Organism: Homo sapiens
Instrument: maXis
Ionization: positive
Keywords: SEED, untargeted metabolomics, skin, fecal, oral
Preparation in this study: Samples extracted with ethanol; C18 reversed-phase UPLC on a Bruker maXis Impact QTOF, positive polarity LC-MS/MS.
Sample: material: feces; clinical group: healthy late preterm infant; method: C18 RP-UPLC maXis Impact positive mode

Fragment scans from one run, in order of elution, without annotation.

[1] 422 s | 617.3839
{"peak_list": {"617.3791": 1.000,"614.3702": 0.164,"614.8715": 0.112,"133.0882": 0.098,"540.0132": 0.080,"89.0620": 0.061,"247.2088": 0.060,"615.3729": 0.059,"121.0670": 0.057,"177.1152": 0.040}}

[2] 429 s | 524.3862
{"peak_list": {"184.0791": 1.000,"104.1108": 0.229,"524.3857": 0.215,"521.3239": 0.161,"341.3147": 0.107,"522.3269": 0.101,"185.0829": 0.070,"125.0036": 0.045,"133.0900": 0.039,"506.3748": 0.037}}

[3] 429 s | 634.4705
{"peak_list": {"133.0906": 1.000,"291.2401": 0.855,"337.1158": 0.728,"247.2139": 0.526,"89.0634": 0.458,"177.1183": 0.433,"371.2220": 0.344,"617.4459": 0.330,"165.0951": 0.302,"121.0688": 0.250}}

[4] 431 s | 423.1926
{"peak_list": {"423.1923": 1.000,"301.1515": 0.375,"420.2950": 0.326,"421.2971": 0.091,"357.2425": 0.081,"339.2325": 0.078,"302.1548": 0.067,"180.9968": 0.028,"375.2537": 0.026,"163.0581": 0.018}}

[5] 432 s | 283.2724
{"peak_list": {"135.1214": 1.000,"107.0894": 0.878,"121.1054": 0.870,"83.0890": 0.842,"95.0892": 0.840,"93.0735": 0.768,"149.1376": 0.712,"97.1046": 0.592,"81.0738": 0.508,"97.0685": 0.462}}

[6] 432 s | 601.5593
{"peak_list": {"283.2723": 1.000,"265.2613": 0.821,"381.1065": 0.561,"233.0862": 0.474,"247.2501": 0.463,"284.2762": 0.199,"479.1819": 0.181,"149.1378": 0.154,"266.2648": 0.148,"153.1329": 0.143}}

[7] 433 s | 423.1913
{"peak_list": {"423.1935": 1.000,"420.2942": 0.429,"301.1508": 0.279,"339.2327": 0.182,"357.2442": 0.159,"421.2988": 0.098,"302.1549": 0.086,"180.9946": 0.052,"152.9982": 0.036,"371.2237": 0.036}}

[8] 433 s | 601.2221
{"peak_list": {"601.2234": 1.000,"381.1064": 0.183,"233.0858": 0.169,"479.1824": 0.141,"283.2723": 0.121,"265.2612": 0.111,"247.2496": 0.067,"382.1108": 0.040,"480.1855": 0.038,"284.2758": 0.025}}

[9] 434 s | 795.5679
{"peak_list": {"795.5688": 1.000,"133.0905": 0.016,"793.5077": 0.011,"177.1160": 0.009,"793.5505": 0.009,"792.6179": 0.008,"89.0629": 0.007,"794.0013": 0.006,"792.4929": 0.006}}

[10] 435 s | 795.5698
{"peak_list": {"795.5689": 1.000,"133.0898": 0.012,"793.5434": 0.010,"792.9918": 0.009,"793.5074": 0.009,"792.4897": 0.008,"177.1195": 0.007,"792.6171": 0.007,"89.0629": 0.006,"793.9958": 0.005}}

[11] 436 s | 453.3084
{"peak_list": {"453.3089": 1.000,"450.2986": 0.573,"450.8013": 0.334,"451.2984": 0.140,"133.0912": 0.131,"89.0626": 0.083,"251.0626": 0.065,"277.1037": 0.061,"149.0649": 0.054,"251.0878": 0.052}}

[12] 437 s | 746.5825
{"peak_list": {"133.0896": 1.000,"746.5817": 0.578,"177.1171": 0.565,"89.0628": 0.448,"729.5527": 0.253,"221.1434": 0.153,"315.2994": 0.112,"85.1045": 0.108,"87.0470": 0.085,"127.1516": 0.084}}

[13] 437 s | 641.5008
{"peak_list": {"133.0896": 1.000,"89.0627": 0.623,"639.4229": 0.606,"177.1178": 0.549,"85.1045": 0.165,"261.2300": 0.151,"221.1456": 0.137,"121.0689": 0.089,"639.9064": 0.087,"127.1535": 0.078}}

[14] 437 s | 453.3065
{"peak_list": {"453.3047": 1.000,"450.2971": 0.628,"450.7990": 0.512,"133.0892": 0.183,"223.0672": 0.120,"451.3013": 0.117,"251.0669": 0.110,"89.0621": 0.101,"205.0548": 0.082,"177.1162": 0.054}}

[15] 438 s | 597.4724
{"peak_list": {"133.0900": 1.000,"595.3939": 0.759,"89.0633": 0.673,"177.1166": 0.446,"381.1060": 0.336,"233.0831": 0.298,"149.0639": 0.211,"163.0809": 0.206,"261.2282": 0.148,"85.1046": 0.133}}

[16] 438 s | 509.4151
{"peak_list": {"507.3395": 1.000,"133.0891": 0.413,"89.0626": 0.385,"85.1046": 0.110,"177.1160": 0.107,"340.2266": 0.067,"71.0888": 0.055,"283.1823": 0.037,"102.0710": 0.036,"333.1937": 0.036}}

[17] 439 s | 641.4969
{"peak_list": {"133.0890": 1.000,"89.0629": 0.530,"177.1163": 0.462,"639.4176": 0.265,"85.1036": 0.102,"639.8975": 0.100,"221.1436": 0.080,"134.0924": 0.074,"117.0938": 0.061,"183.2145": 0.048}}

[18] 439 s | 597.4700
{"peak_list": {"133.0893": 1.000,"89.0619": 0.647,"177.1161": 0.409,"595.3914": 0.316,"85.1038": 0.183,"221.1427": 0.097,"87.0468": 0.086,"134.0917": 0.080,"71.0890": 0.063,"178.1176": 0.063}}

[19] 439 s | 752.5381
{"peak_list": {"751.5336": 1.000,"752.5367": 0.371}}

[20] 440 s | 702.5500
{"peak_list": {"133.0890": 1.000,"89.0624": 0.391,"177.1158": 0.387,"702.5494": 0.353,"685.5238": 0.189,"221.1410": 0.116,"184.0761": 0.110,"85.1038": 0.089,"686.5269": 0.083,"183.2135": 0.083}}

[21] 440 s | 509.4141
{"peak_list": {"133.0888": 1.000,"89.0619": 0.770,"507.3393": 0.706,"177.1160": 0.344,"104.1102": 0.164,"71.0888": 0.155,"333.1975": 0.110,"184.0782": 0.092,"85.1041": 0.088,"327.2053": 0.072}}

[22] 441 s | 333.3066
{"peak_list": {"149.0627": 1.000,"105.0363": 0.265,"85.1042": 0.116,"89.0623": 0.090,"150.0663": 0.075,"215.0266": 0.064,"179.0026": 0.052,"71.0880": 0.051,"181.0413": 0.051,"197.0157": 0.050}}

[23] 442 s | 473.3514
{"peak_list": {"473.3539": 1.000,"89.0624": 0.018,"133.0889": 0.014,"277.1008": 0.006,"177.1169": 0.006,"251.0827": 0.006}}

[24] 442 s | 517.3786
{"peak_list": {"517.3812": 1.000,"133.0884": 0.010,"515.3673": 0.010,"514.8282": 0.009,"514.3169": 0.007,"89.0616": 0.006}}

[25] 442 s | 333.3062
{"peak_list": {"149.0639": 1.000,"105.0357": 0.332,"89.0627": 0.179,"150.0685": 0.155,"85.1026": 0.115,"215.0273": 0.108,"133.0882": 0.081,"149.0360": 0.073,"106.0391": 0.072,"151.1024": 0.067}}

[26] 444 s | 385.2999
{"peak_list": {"385.2998": 1.000,"251.0855": 0.035,"277.1004": 0.023,"362.2382": 0.020,"207.0598": 0.017,"321.1261": 0.011,"365.1573": 0.009,"233.0652": 0.009,"181.0415": 0.007,"271.1342": 0.007}}

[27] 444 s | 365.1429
{"peak_list": {"365.1424": 1.000,"362.7390": 0.456,"362.2412": 0.336,"363.2336": 0.198,"233.0760": 0.173,"251.0847": 0.164,"207.0549": 0.134,"159.1219": 0.128,"145.1034": 0.127,"81.0737": 0.114}}

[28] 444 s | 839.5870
{"peak_list": {"839.5859": 1.000,"133.0890": 0.015,"501.2713": 0.014,"177.1164": 0.008,"835.6318": 0.008,"89.0618": 0.007,"836.6339": 0.006,"183.2144": 0.005}}

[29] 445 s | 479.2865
{"peak_list": {"219.0099": 1.000,"137.0027": 0.470,"191.0143": 0.196,"237.0201": 0.118,"293.0840": 0.099,"200.9984": 0.094,"220.0122": 0.092,"349.1476": 0.084,"275.0739": 0.069,"89.0620": 0.062}}

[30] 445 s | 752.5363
{"peak_list": {"751.5325": 1.000,"752.5358": 0.380,"752.3854": 0.006}}

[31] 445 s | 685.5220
{"peak_list": {"133.0889": 1.000,"89.0625": 0.535,"177.1157": 0.410,"183.2135": 0.169,"85.1038": 0.110,"221.1418": 0.100,"71.0881": 0.081,"117.0937": 0.074,"134.0925": 0.067,"227.2408": 0.066}}

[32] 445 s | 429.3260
{"peak_list": {"429.3278": 1.000,"251.0825": 0.039,"406.2660": 0.031,"89.0624": 0.028,"85.0312": 0.025,"133.0897": 0.024,"274.1855": 0.023,"277.1035": 0.019,"427.3671": 0.019,"321.1301": 0.018}}

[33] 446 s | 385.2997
{"peak_list": {"385.3009": 1.000,"251.0848": 0.153,"277.1013": 0.084,"207.0569": 0.078,"362.2388": 0.064,"362.7426": 0.051,"233.0753": 0.043,"321.1289": 0.041,"149.0505": 0.034,"293.1502": 0.030}}

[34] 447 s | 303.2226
{"peak_list": {"89.0259": 1.000,"71.0156": 0.201,"145.0887": 0.195,"99.0101": 0.073,"90.0295": 0.035,"117.0202": 0.024,"155.0759": 0.024,"146.0911": 0.018,"107.0356": 0.013,"147.0942": 0.011}}

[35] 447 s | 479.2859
{"peak_list": {"219.0094": 1.000,"137.0026": 0.466,"191.0142": 0.183,"237.0204": 0.106,"200.9990": 0.097,"293.0846": 0.083,"133.0888": 0.080,"275.0728": 0.075,"220.0131": 0.074,"349.1472": 0.069}}

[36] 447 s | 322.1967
{"peak_list": {"89.0260": 1.000,"277.1382": 0.476,"149.0512": 0.424,"145.0889": 0.379,"167.0634": 0.378,"247.0546": 0.331,"190.9895": 0.316,"269.1414": 0.299,"221.0735": 0.299,"165.0101": 0.254}}

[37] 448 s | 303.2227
{"peak_list": {"89.0260": 1.000,"71.0155": 0.313,"145.0902": 0.198,"99.0111": 0.056,"117.0226": 0.032,"90.0307": 0.024,"149.0528": 0.016,"179.0042": 0.015,"163.0315": 0.014,"155.0739": 0.013}}

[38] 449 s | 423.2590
{"peak_list": {"180.9935": 1.000,"152.9982": 0.402,"162.9827": 0.317,"199.0043": 0.165,"134.9873": 0.097,"237.0570": 0.051,"181.9969": 0.046,"255.0679": 0.017,"311.1311": 0.016,"154.0016": 0.014}}

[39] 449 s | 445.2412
{"peak_list": {"443.3432": 1.000,"445.2417": 0.769,"389.1778": 0.357,"315.1029": 0.240,"179.0718": 0.232,"259.0395": 0.188,"333.1143": 0.156,"390.1805": 0.062,"343.1717": 0.056,"177.0327": 0.052}}

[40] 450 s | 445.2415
{"peak_list": {"443.3436": 1.000,"445.2420": 0.666,"389.1782": 0.305,"315.1033": 0.221,"179.0718": 0.206,"259.0394": 0.173,"333.1144": 0.146,"390.1816": 0.054,"343.1711": 0.053,"177.0326": 0.052}}

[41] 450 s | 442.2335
{"peak_list": {"389.1779": 1.000,"315.1035": 0.780,"179.0718": 0.702,"259.0395": 0.566,"333.1141": 0.457,"180.9934": 0.391,"343.1712": 0.180,"177.0323": 0.168,"371.1678": 0.154,"287.1070": 0.139}}

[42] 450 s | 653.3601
{"peak_list": {"330.1062": 1.000,"302.0747": 0.857,"274.0425": 0.689,"358.1384": 0.669,"386.1708": 0.588,"442.2343": 0.521,"414.2021": 0.395,"246.0107": 0.333,"442.7352": 0.239,"414.7036": 0.189}}

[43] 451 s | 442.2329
{"peak_list": {"389.1774": 1.000,"315.1027": 0.680,"179.0717": 0.671,"259.0387": 0.517,"333.1141": 0.432,"180.9934": 0.362,"343.1715": 0.181,"177.0321": 0.148,"371.1681": 0.145,"287.1073": 0.142}}

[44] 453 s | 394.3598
{"peak_list": {"89.0621": 1.000,"133.0885": 0.836,"195.1273": 0.830,"151.0999": 0.386,"85.1019": 0.260,"71.0885": 0.241,"377.3306": 0.152,"177.1158": 0.144,"107.0725": 0.113,"230.1603": 0.113}}

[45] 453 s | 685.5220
{"peak_list": {"133.0888": 1.000,"89.0625": 0.639,"445.2417": 0.542,"177.1150": 0.351,"355.2878": 0.145,"85.1048": 0.141,"183.2150": 0.129,"221.1431": 0.084,"446.2467": 0.076,"682.4405": 0.074}}

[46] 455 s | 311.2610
{"peak_list": {"149.0631": 1.000,"105.0359": 0.497,"311.2597": 0.281,"95.0497": 0.067,"215.0249": 0.048}}

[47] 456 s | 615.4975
{"peak_list": {"133.0883": 1.000,"89.0621": 0.456,"177.1157": 0.440,"415.2613": 0.227,"597.4672": 0.175,"183.2132": 0.168,"85.1029": 0.104,"221.1419": 0.102,"134.0913": 0.084,"598.4747": 0.069}}

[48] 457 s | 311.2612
{"peak_list": {"149.0627": 1.000,"105.0356": 0.352,"311.2610": 0.171,"83.0879": 0.033}}

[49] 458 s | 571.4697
{"peak_list": {"133.0884": 1.000,"89.0622": 0.581,"177.1151": 0.424,"371.2332": 0.264,"163.0792": 0.176,"553.4414": 0.176,"183.2138": 0.130,"271.2668": 0.087,"221.1408": 0.085,"134.0910": 0.072}}

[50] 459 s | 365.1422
{"peak_list": {"365.1409": 1.000,"251.0833": 0.123,"177.0096": 0.060,"362.7430": 0.055,"277.0970": 0.054,"243.1086": 0.053,"163.0307": 0.050,"362.2403": 0.045}}

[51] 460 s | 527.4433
{"peak_list": {"525.3604": 1.000,"525.8602": 0.722,"133.0889": 0.522,"89.0618": 0.310,"177.1153": 0.232,"327.2069": 0.192,"509.4125": 0.092,"183.2145": 0.056,"341.3111": 0.051,"85.1038": 0.049}}

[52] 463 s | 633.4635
{"peak_list": {"633.4642": 1.000,"630.2491": 0.163,"631.2516": 0.069,"410.1353": 0.043,"261.1129": 0.034,"409.1292": 0.026,"262.1167": 0.023,"631.4238": 0.015,"508.2100": 0.014,"317.1793": 0.011}}

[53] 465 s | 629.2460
{"peak_list": {"629.2454": 1.000,"409.1331": 0.301,"261.1141": 0.281,"507.2091": 0.126,"133.0886": 0.084,"325.2055": 0.062,"177.1154": 0.053,"410.1350": 0.053,"262.1183": 0.052,"508.2112": 0.037}}

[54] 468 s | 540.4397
{"peak_list": {"340.3271": 1.000,"341.3297": 0.294,"283.2677": 0.256,"540.4344": 0.191,"123.1195": 0.184,"284.2714": 0.080,"89.0626": 0.073,"133.0869": 0.073,"102.0946": 0.068,"366.3465": 0.064}}

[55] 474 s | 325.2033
{"peak_list": {"186.2251": 1.000,"325.2050": 0.293,"187.2258": 0.168,"184.2100": 0.126,"186.1893": 0.052,"197.0162": 0.050,"215.0300": 0.044,"269.1448": 0.037,"95.0888": 0.027}}

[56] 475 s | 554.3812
{"peak_list": {"554.3811": 1.000,"117.0929": 0.037,"551.3738": 0.031,"551.8668": 0.029,"552.3804": 0.025,"133.0883": 0.020,"175.1343": 0.016,"505.3438": 0.013,"327.2085": 0.013,"447.2983": 0.012}}

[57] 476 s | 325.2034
{"peak_list": {"186.2244": 1.000,"325.2049": 0.414,"184.2104": 0.142,"187.2285": 0.113,"269.1410": 0.040}}

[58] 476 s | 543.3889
{"peak_list": {"337.1075": 1.000,"117.0931": 0.925,"175.1370": 0.784,"389.2568": 0.721,"505.3393": 0.671,"543.3846": 0.640,"371.2480": 0.471,"331.2155": 0.461,"447.2928": 0.433,"233.0806": 0.404}}

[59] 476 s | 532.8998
{"peak_list": {"531.3898": 1.000,"117.0925": 0.263,"87.0473": 0.145,"325.2018": 0.138,"175.1359": 0.115,"99.0830": 0.100,"235.1340": 0.088,"115.0763": 0.069,"176.1388": 0.068,"529.3674": 0.064}}

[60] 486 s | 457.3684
{"peak_list": {"455.3579": 1.000,"421.3513": 0.514,"437.3488": 0.182,"422.3539": 0.133,"133.1044": 0.101,"439.3603": 0.096,"135.1196": 0.079,"173.1379": 0.073,"455.2924": 0.069,"175.1490": 0.067}}

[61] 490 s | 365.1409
{"peak_list": {"365.1400": 1.000}}

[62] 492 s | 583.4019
{"peak_list": {"583.4011": 1.000,"505.3376": 0.026,"117.0923": 0.026,"558.0288": 0.020,"447.3025": 0.020,"563.3861": 0.018,"581.3758": 0.016,"262.9996": 0.016,"580.3912": 0.014,"580.8821": 0.012}}

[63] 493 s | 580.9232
{"peak_list": {"262.9986": 1.000,"180.9921": 0.440,"235.0034": 0.379,"244.9878": 0.185,"319.0628": 0.165,"237.0553": 0.098,"199.0036": 0.090,"162.9816": 0.078,"264.0030": 0.076,"219.0088": 0.073}}

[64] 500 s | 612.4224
{"peak_list": {"612.4230": 1.000,"609.3484": 0.060,"180.9910": 0.058,"315.0990": 0.055,"117.0927": 0.038,"175.1350": 0.031,"269.1404": 0.030,"610.3486": 0.030,"447.2939": 0.029,"389.1727": 0.029}}

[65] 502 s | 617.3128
{"peak_list": {"617.3124": 1.000,"540.0111": 0.517,"315.1001": 0.265,"269.1393": 0.231,"477.9950": 0.174,"558.0217": 0.145,"259.0371": 0.139,"179.0713": 0.131,"561.2513": 0.109,"475.9990": 0.104}}

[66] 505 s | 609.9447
{"peak_list": {"117.0926": 1.000,"447.2969": 0.662,"175.1368": 0.555,"606.9039": 0.540,"180.9911": 0.521,"389.2531": 0.406,"563.3753": 0.344,"157.1043": 0.278,"607.4131": 0.263,"313.1997": 0.258}}

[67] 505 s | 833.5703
{"peak_list": {"833.5690": 1.000,"310.2862": 0.048,"309.2841": 0.045,"184.0763": 0.031,"831.5466": 0.015,"204.0894": 0.013,"133.0865": 0.013,"89.0609": 0.010,"831.4536": 0.009,"126.0558": 0.008}}

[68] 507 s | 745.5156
{"peak_list": {"745.5159": 1.000,"310.2869": 0.026,"309.2828": 0.019,"184.0753": 0.014,"311.2873": 0.008,"743.5188": 0.008,"133.0911": 0.006,"177.1124": 0.006,"743.4215": 0.005}}

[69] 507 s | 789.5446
{"peak_list": {"789.5421": 1.000,"184.0758": 0.067,"309.2831": 0.052,"310.2868": 0.051,"551.3262": 0.035,"337.1121": 0.013,"311.2899": 0.011,"552.3274": 0.011,"787.4727": 0.011,"365.1428": 0.011}}

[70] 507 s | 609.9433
{"peak_list": {"606.4018": 1.000,"606.9101": 0.851,"607.4028": 0.416,"505.3396": 0.366,"447.2994": 0.321,"175.1355": 0.255,"117.0928": 0.254,"389.2570": 0.242,"115.0753": 0.200,"607.9036": 0.177}}

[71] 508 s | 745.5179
{"peak_list": {"745.5159": 1.000,"310.2862": 0.032,"184.0762": 0.022,"309.2795": 0.019,"365.1434": 0.008,"743.5751": 0.007,"311.2908": 0.007,"743.5230": 0.007,"742.4926": 0.006}}

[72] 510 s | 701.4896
{"peak_list": {"701.4883": 1.000,"184.0758": 0.070,"310.2871": 0.024,"309.2799": 0.021,"311.2881": 0.016,"563.5145": 0.015,"699.4505": 0.010,"365.1405": 0.008,"564.5123": 0.007}}

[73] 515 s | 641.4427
{"peak_list": {"641.4432": 1.000,"117.0922": 0.047,"325.2010": 0.043,"337.1082": 0.034,"175.1347": 0.029,"297.2812": 0.017,"505.3445": 0.017,"389.2535": 0.016,"233.1776": 0.014,"447.2918": 0.012}}

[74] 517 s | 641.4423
{"peak_list": {"641.4423": 1.000,"117.0918": 0.036,"325.2018": 0.031,"389.2539": 0.030,"337.1064": 0.027,"175.1351": 0.025,"447.2968": 0.020,"505.3403": 0.018,"563.3817": 0.017,"297.2834": 0.013}}

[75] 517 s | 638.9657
{"peak_list": {"117.0926": 1.000,"175.1346": 0.619,"563.3828": 0.588,"389.2499": 0.567,"337.1081": 0.562,"325.2014": 0.519,"331.2114": 0.470,"233.1768": 0.451,"505.3427": 0.402,"621.4260": 0.380}}

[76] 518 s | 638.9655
{"peak_list": {"117.0936": 1.000,"447.2955": 0.951,"389.2543": 0.910,"325.2019": 0.784,"175.1355": 0.685,"505.3397": 0.663,"157.1076": 0.508,"337.1086": 0.496,"233.1780": 0.388,"371.2412": 0.366}}

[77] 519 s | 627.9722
{"peak_list": {"117.0930": 1.000,"447.2967": 0.784,"175.1353": 0.713,"505.3401": 0.675,"389.2537": 0.596,"621.4241": 0.438,"563.3782": 0.391,"625.0409": 0.390,"115.0771": 0.351,"233.1769": 0.332}}

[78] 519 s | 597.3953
{"peak_list": {"597.3973": 1.000,"574.3909": 0.073,"87.0462": 0.052,"574.8975": 0.038,"447.2942": 0.037,"157.1235": 0.029,"595.3536": 0.029,"261.1335": 0.029,"117.0903": 0.026,"298.2837": 0.026}}

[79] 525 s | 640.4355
{"peak_list": {"640.4340": 1.000,"325.2028": 0.158,"337.1105": 0.102,"115.0769": 0.061,"326.2008": 0.039,"185.1181": 0.028,"177.1155": 0.026,"156.0973": 0.021,"445.2805": 0.021,"638.9339": 0.021}}

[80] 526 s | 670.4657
{"peak_list": {"670.4648": 1.000,"117.0930": 0.044,"175.1349": 0.044,"365.1397": 0.032,"447.2903": 0.019,"621.4193": 0.019,"233.1760": 0.019,"389.2584": 0.018,"667.5133": 0.018,"505.3330": 0.016}}

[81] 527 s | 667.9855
{"peak_list": {"117.0928": 1.000,"175.1346": 0.915,"505.3396": 0.660,"447.2949": 0.657,"389.2573": 0.596,"365.1394": 0.539,"325.2018": 0.482,"157.1058": 0.381,"233.1773": 0.381,"186.1251": 0.365}}

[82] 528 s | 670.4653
{"peak_list": {"670.4653": 1.000,"117.0928": 0.032,"447.2954": 0.025,"175.1357": 0.023,"389.2542": 0.022,"621.4276": 0.019,"505.3372": 0.017,"233.1771": 0.016,"325.2028": 0.016,"186.1280": 0.014}}

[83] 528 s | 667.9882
{"peak_list": {"117.0922": 1.000,"447.3039": 0.667,"175.1348": 0.596,"389.2565": 0.471,"563.3786": 0.455,"621.4238": 0.410,"233.1803": 0.361,"505.3364": 0.346,"325.2018": 0.287,"365.1393": 0.287}}

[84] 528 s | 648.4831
{"peak_list": {"337.1086": 1.000,"117.0934": 0.114,"338.1128": 0.111,"175.1344": 0.080,"108.0878": 0.055,"87.0465": 0.045,"99.0829": 0.036,"115.0773": 0.035,"157.1251": 0.035,"645.4982": 0.033}}

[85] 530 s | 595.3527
{"peak_list": {"595.3520": 1.000,"539.2889": 0.103,"593.3408": 0.063,"540.2915": 0.026,"465.2169": 0.019,"483.2320": 0.017,"199.1349": 0.016,"537.2679": 0.013,"466.2126": 0.011,"312.3360": 0.011}}

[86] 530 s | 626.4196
{"peak_list": {"623.0386": 1.000,"626.4180": 0.350,"624.0416": 0.295,"541.0149": 0.104,"622.0359": 0.040,"559.0261": 0.037,"478.9979": 0.027,"476.9999": 0.025,"394.9798": 0.020,"603.4190": 0.019}}

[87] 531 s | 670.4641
{"peak_list": {"670.4647": 1.000,"407.2074": 0.029,"447.2950": 0.028,"563.3831": 0.022,"117.0924": 0.022,"389.2561": 0.021,"505.3362": 0.020,"175.1365": 0.019,"621.4209": 0.017,"157.1071": 0.013}}

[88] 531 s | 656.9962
{"peak_list": {"117.0927": 1.000,"175.1351": 0.761,"505.3405": 0.691,"447.2993": 0.684,"389.2564": 0.640,"563.3804": 0.443,"621.4271": 0.431,"115.0773": 0.415,"233.1772": 0.389,"331.2130": 0.317}}

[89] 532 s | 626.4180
{"peak_list": {"623.0385": 1.000,"624.0391": 0.269,"626.4189": 0.225,"541.0139": 0.096,"622.0374": 0.044,"559.0259": 0.035,"478.9968": 0.035,"542.0163": 0.029,"540.0115": 0.027,"477.9926": 0.022}}

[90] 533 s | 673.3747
{"peak_list": {"670.4650": 1.000,"670.9661": 0.692,"671.4675": 0.295,"673.3771": 0.162,"669.9586": 0.124,"407.2079": 0.091,"617.3104": 0.021,"408.2097": 0.017,"669.4573": 0.011}}

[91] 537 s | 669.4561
{"peak_list": {"669.4559": 1.000,"115.0777": 0.084,"197.0093": 0.066,"365.1383": 0.045,"667.4371": 0.040,"666.7576": 0.030,"185.1152": 0.026,"325.2006": 0.025,"187.0260": 0.024,"169.0148": 0.024}}

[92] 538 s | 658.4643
{"peak_list": {"655.4399": 1.000,"655.9401": 0.815,"115.0770": 0.429,"656.4443": 0.309,"387.2397": 0.123,"311.1874": 0.115,"445.2813": 0.104,"656.9338": 0.096,"117.0925": 0.075,"503.3248": 0.062}}

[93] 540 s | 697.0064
{"peak_list": {"117.0926": 1.000,"175.1337": 0.716,"447.2961": 0.702,"389.2567": 0.541,"505.3382": 0.498,"563.3875": 0.494,"186.1261": 0.451,"621.4228": 0.432,"233.1777": 0.412,"679.4667": 0.269}}

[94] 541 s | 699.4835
{"peak_list": {"699.4846": 1.000,"184.0746": 0.043,"117.0920": 0.039,"175.1339": 0.036,"389.2552": 0.036,"447.3004": 0.032,"505.3386": 0.031,"679.4647": 0.024,"563.3828": 0.022,"621.4234": 0.019}}

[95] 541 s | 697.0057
{"peak_list": {"117.0926": 1.000,"175.1345": 0.756,"447.2968": 0.717,"505.3403": 0.696,"389.2534": 0.692,"563.3815": 0.488,"621.4247": 0.451,"186.1255": 0.400,"233.1759": 0.396,"679.4622": 0.316}}

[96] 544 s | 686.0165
{"peak_list": {"117.0928": 1.000,"389.2536": 0.796,"447.2970": 0.724,"505.3383": 0.612,"115.0769": 0.568,"175.1342": 0.567,"563.3821": 0.565,"233.1763": 0.406,"679.4625": 0.389,"621.4209": 0.325}}

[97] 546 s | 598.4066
{"peak_list": {"598.4030": 1.000,"596.4024": 0.039,"89.0617": 0.035,"595.3694": 0.033,"149.0589": 0.033,"595.8654": 0.032,"133.0912": 0.031,"337.1124": 0.030}}

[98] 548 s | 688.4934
{"peak_list": {"115.0769": 1.000,"117.0928": 0.361,"445.2818": 0.336,"387.2387": 0.326,"175.1346": 0.291,"173.1189": 0.257,"505.3407": 0.252,"684.9634": 0.246,"503.3253": 0.219,"447.2940": 0.212}}

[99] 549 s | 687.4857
{"peak_list": {"684.4598": 1.000,"115.0767": 0.876,"684.9597": 0.781,"685.4642": 0.542,"387.2392": 0.293,"175.1347": 0.176,"445.2807": 0.172,"311.1848": 0.168,"117.0918": 0.150,"503.3252": 0.150}}

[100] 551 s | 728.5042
{"peak_list": {"728.5054": 1.000,"725.4966": 0.091,"724.9761": 0.087,"725.8390": 0.078,"726.1744": 0.048,"184.0740": 0.045,"447.2992": 0.039,"389.2553": 0.037,"117.0929": 0.036,"726.5024": 0.036}}

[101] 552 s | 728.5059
{"peak_list": {"728.5058": 1.000,"725.8380": 0.057,"725.4996": 0.056,"724.9769": 0.044,"117.0924": 0.044,"726.1740": 0.040,"447.2952": 0.038,"175.1346": 0.032,"505.3411": 0.029,"186.1267": 0.027}}

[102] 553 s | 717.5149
{"peak_list": {"117.0925": 1.000,"175.1346": 0.821,"505.3408": 0.733,"389.2552": 0.709,"447.2964": 0.708,"563.3815": 0.581,"621.4213": 0.410,"233.1770": 0.406,"679.4688": 0.387,"577.5220": 0.378}}

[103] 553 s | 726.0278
{"peak_list": {"724.4740": 1.000,"117.0922": 0.761,"175.1348": 0.650,"447.2958": 0.604,"563.3819": 0.570,"505.3376": 0.561,"389.2542": 0.537,"621.4251": 0.431,"723.3991": 0.383,"186.1261": 0.343}}

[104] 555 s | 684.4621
{"peak_list": {"684.4598": 1.000,"680.9501": 0.156,"681.4521": 0.093,"87.0452": 0.068,"681.9532": 0.060,"661.4559": 0.041,"366.1449": 0.035,"365.1359": 0.033,"661.9631": 0.028,"389.2573": 0.020}}

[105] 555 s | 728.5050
{"peak_list": {"728.5053": 1.000,"725.8391": 0.037,"505.3385": 0.037,"447.2992": 0.036,"725.5047": 0.035,"389.2526": 0.034,"117.0926": 0.032,"563.3825": 0.031,"726.1746": 0.029,"621.4239": 0.026}}

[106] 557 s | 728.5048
{"peak_list": {"728.5051": 1.000,"725.5034": 0.052,"725.8398": 0.051,"726.1750": 0.044,"447.2974": 0.038,"505.3379": 0.037,"389.2547": 0.035,"563.3846": 0.033,"117.0927": 0.031,"184.0758": 0.028}}

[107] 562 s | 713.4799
{"peak_list": {"713.4818": 1.000,"117.0916": 0.087,"87.0459": 0.079,"115.0771": 0.071,"175.1350": 0.060,"108.0864": 0.057,"447.2951": 0.054,"389.2533": 0.049,"621.4222": 0.041,"505.3362": 0.041}}

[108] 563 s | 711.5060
{"peak_list": {"87.0457": 1.000,"366.1410": 0.778,"117.0920": 0.767,"175.1344": 0.752,"365.1387": 0.643,"108.0873": 0.542,"679.4655": 0.523,"563.3801": 0.513,"709.4698": 0.500,"690.4801": 0.481}}

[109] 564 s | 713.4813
{"peak_list": {"713.4806": 1.000,"87.0459": 0.066,"157.1241": 0.044,"108.0872": 0.042,"563.3815": 0.041,"621.4213": 0.041,"117.0931": 0.040,"447.2958": 0.039,"115.0773": 0.037,"389.2545": 0.036}}

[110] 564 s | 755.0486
{"peak_list": {"505.3372": 1.000,"447.2955": 0.999,"175.1337": 0.996,"117.0921": 0.849,"389.2545": 0.793,"621.4223": 0.648,"563.3812": 0.624,"186.1256": 0.449,"737.5109": 0.435,"233.1768": 0.393}}

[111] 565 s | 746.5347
{"peak_list": {"117.0923": 1.000,"505.3386": 0.874,"447.2962": 0.870,"389.2537": 0.810,"175.1346": 0.806,"621.4226": 0.561,"563.3805": 0.558,"679.4651": 0.468,"233.1781": 0.399,"186.1253": 0.385}}

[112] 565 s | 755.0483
{"peak_list": {"117.0922": 1.000,"447.2984": 0.999,"505.3391": 0.929,"389.2541": 0.901,"175.1346": 0.847,"563.3815": 0.809,"621.4236": 0.699,"186.1260": 0.579,"679.4651": 0.563,"157.1057": 0.438}}

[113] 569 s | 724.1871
{"peak_list": {"720.9881": 1.000,"721.4891": 0.948,"184.0746": 0.831,"720.4887": 0.724,"447.2968": 0.503,"409.2693": 0.454,"117.0926": 0.399,"438.2900": 0.383,"679.4706": 0.368,"467.3081": 0.359}}

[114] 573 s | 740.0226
{"peak_list": {"87.0456": 1.000,"175.1354": 0.656,"737.5059": 0.628,"719.4974": 0.608,"99.0816": 0.507,"157.1237": 0.506,"447.2903": 0.500,"679.4648": 0.467,"621.4194": 0.458,"505.3398": 0.452}}

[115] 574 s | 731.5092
{"peak_list": {"184.0749": 1.000,"87.0451": 0.386,"117.0917": 0.216,"417.2474": 0.204,"203.1308": 0.171,"175.1355": 0.137,"475.2902": 0.130,"359.2062": 0.119,"157.1236": 0.111,"533.3333": 0.101}}

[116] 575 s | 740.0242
{"peak_list": {"87.0465": 1.000,"737.5102": 0.471,"115.0774": 0.401,"117.0920": 0.379,"417.2492": 0.375,"157.1231": 0.365,"679.4668": 0.335,"200.1223": 0.326,"720.0012": 0.325,"719.4999": 0.321}}

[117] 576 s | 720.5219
{"peak_list": {"577.5226": 1.000,"409.2682": 0.913,"467.3105": 0.860,"438.2919": 0.847,"117.0930": 0.812,"184.0743": 0.783,"447.2961": 0.750,"525.3557": 0.630,"496.3342": 0.627,"496.8353": 0.617}}

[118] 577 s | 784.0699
{"peak_list": {"447.2962": 1.000,"117.0924": 0.954,"563.3802": 0.948,"505.3384": 0.921,"389.2535": 0.870,"175.1349": 0.813,"621.4263": 0.756,"679.4649": 0.733,"737.5054": 0.521,"233.1770": 0.505}}
